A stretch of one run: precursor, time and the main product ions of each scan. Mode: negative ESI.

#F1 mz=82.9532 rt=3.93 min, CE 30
(66.9582,4)|(82.9532,100)

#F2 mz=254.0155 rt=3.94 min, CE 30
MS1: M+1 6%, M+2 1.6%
(61.9873,100)|(172.0974,8)

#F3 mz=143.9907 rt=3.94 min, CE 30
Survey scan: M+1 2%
(61.9873,100)

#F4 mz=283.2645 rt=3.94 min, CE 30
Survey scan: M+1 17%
(282.9560,1)|(283.1109,2)
(283.2645,100)

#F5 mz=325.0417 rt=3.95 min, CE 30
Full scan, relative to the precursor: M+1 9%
(151.0255,100)

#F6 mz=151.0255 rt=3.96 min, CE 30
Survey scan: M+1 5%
(108.0195,14)|(151.0255,100)

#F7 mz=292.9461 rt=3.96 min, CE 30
(232.9248,19)|(274.8813,100)

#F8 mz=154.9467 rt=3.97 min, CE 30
(59.0128,100)|(154.9467,20)

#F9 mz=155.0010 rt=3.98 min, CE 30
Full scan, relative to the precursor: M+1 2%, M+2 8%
(59.0128,100)

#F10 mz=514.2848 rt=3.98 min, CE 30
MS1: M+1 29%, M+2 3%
(514.2850,100)

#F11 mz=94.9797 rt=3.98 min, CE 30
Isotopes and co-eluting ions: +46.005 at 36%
(76.9691,100)|(79.9564,14)
(94.9799,92)

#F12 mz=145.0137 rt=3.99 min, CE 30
(59.0522,62)|(64.0252,58)
(71.0130,83)|(86.0903,58)
(101.0600,76)|(115.0028,62)
(145.0142,100)

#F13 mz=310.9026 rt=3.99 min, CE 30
(274.8812,100)|(292.8918,56)

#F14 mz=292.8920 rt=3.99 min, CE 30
(232.9247,17)|(274.8812,100)
(292.8918,23)

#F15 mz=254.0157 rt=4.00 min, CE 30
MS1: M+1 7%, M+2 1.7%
(61.9874,100)|(172.0972,7)

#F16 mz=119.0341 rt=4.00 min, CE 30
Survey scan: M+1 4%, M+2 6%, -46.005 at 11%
(59.0129,20)|(61.9874,15)
(79.9564,100)|(101.9232,14)

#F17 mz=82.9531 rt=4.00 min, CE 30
(66.9582,4)|(82.9532,100)

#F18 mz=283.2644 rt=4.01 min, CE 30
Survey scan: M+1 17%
(283.1112,2)|(283.2645,100)

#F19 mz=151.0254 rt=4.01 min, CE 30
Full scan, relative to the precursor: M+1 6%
(108.0195,13)|(151.0256,100)

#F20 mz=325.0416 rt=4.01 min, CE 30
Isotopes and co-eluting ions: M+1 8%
(151.0256,100)

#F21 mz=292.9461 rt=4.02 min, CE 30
(232.9247,18)|(274.8812,100)

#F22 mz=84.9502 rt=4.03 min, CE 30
(68.9552,3)|(84.9502,100)

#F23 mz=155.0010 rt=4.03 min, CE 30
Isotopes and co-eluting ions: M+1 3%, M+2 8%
(59.0129,100)

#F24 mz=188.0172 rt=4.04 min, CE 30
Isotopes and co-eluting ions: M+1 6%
(61.9873,100)|(103.0392,11)
(188.0175,4)

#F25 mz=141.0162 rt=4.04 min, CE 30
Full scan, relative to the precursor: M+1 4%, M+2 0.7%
(59.0128,100)|(136.7023,3)
(141.0201,32)

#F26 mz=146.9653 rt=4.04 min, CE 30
(61.9873,100)

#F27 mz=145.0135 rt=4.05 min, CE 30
(52.9727,54)|(59.0129,57)
(71.0128,100)|(74.0680,56)
(99.0804,59)|(101.0599,63)
(115.0026,77)|(136.9663,57)
(145.0136,86)

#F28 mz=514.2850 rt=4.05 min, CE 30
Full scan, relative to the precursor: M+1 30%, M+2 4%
(513.5287,1)|(514.2849,100)

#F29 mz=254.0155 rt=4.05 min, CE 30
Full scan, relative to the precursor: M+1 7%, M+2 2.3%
(61.9873,100)|(172.0974,5)

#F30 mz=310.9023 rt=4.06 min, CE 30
(274.8814,100)|(292.8920,58)

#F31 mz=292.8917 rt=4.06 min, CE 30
(232.9248,18)|(274.8813,100)
(292.8919,23)

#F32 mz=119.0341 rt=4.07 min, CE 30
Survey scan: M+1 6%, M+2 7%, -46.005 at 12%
(59.0129,28)|(61.9874,20)
(79.9565,100)|(108.0206,12)

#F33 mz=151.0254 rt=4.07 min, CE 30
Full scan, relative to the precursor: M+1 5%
(108.0194,13)|(151.0255,100)

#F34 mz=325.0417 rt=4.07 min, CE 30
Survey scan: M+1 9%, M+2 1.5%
(151.0255,100)

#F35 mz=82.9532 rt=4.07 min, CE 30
(66.9582,4)|(82.9532,100)

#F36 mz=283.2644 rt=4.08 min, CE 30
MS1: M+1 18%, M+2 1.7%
(282.9564,1)|(283.1107,2)
(283.2645,100)

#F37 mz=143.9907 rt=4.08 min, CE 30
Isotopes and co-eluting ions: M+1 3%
(61.9873,100)

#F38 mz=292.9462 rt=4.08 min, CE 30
(232.9248,18)|(274.8814,100)

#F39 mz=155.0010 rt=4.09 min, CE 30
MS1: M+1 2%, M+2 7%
(59.0128,100)

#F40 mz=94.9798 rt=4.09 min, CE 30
(76.9691,65)|(79.9564,21)
(94.9799,100)

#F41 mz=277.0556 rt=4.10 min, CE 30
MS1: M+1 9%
(103.0392,41)|(151.0255,100)
(176.9289,8)|(194.9396,12)

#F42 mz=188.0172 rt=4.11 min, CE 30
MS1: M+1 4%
(61.9873,100)|(103.0392,12)
(188.0174,3)

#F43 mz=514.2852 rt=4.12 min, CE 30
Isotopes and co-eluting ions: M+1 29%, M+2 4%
(514.2849,100)

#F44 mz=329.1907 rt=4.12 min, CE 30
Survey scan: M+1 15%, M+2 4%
(61.0150,5)|(63.9615,12)
(64.8853,6)|(94.9501,6)
(132.1267,6)|(137.0350,19)
(137.9302,5)|(154.9468,7)
(172.9571,7)|(201.1312,6)
(211.0766,6)|(224.9524,7)
(251.2132,16)|(295.2019,8)
(329.1907,100)

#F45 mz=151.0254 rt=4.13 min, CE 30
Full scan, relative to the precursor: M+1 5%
(108.0195,13)|(151.0255,100)

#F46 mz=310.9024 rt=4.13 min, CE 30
(274.8813,100)|(292.8919,55)

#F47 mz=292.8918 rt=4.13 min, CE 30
(232.9246,18)|(274.8811,100)
(292.8917,22)

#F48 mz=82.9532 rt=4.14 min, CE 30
(66.9582,4)|(82.9532,100)

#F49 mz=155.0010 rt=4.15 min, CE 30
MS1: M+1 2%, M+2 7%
(59.0128,100)

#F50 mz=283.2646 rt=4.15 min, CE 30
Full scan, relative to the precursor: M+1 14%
(282.9566,1)|(283.1111,2)
(283.2645,100)

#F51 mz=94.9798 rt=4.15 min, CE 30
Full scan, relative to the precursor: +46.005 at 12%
(76.9691,48)|(79.9564,25)
(94.9799,100)

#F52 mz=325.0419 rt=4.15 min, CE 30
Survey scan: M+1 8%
(151.0255,100)

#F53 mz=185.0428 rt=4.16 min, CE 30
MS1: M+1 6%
(103.0392,100)

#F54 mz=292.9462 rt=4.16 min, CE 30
(232.9247,17)|(274.8812,100)

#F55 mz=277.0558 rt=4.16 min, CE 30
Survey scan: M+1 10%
(103.0392,62)|(151.0255,100)
(176.9288,11)|(194.9395,13)

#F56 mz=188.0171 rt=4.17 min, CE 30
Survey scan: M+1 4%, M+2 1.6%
(61.9873,100)|(103.0392,11)
(188.0173,4)

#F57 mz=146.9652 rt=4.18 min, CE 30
(61.9873,100)

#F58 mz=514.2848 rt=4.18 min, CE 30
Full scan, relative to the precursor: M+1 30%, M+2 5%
(514.2848,100)

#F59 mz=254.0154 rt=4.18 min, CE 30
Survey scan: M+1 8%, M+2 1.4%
(61.9873,100)|(172.0973,5)

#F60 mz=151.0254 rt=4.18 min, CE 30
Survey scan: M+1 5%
(108.0194,13)|(151.0255,100)

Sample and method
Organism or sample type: Mus musculus
Mass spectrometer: Thermo Q Exactive HF-X Orbitrap
Preparation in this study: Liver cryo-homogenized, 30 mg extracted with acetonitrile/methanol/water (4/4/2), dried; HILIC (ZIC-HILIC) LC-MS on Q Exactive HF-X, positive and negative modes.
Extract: acetonitrile/methanol/water 4/4/2
Genotype: hepatic Pptc7 knockout
Material: Liver
Treatment: fasting 18 h
Method: HILIC negative mode
Title: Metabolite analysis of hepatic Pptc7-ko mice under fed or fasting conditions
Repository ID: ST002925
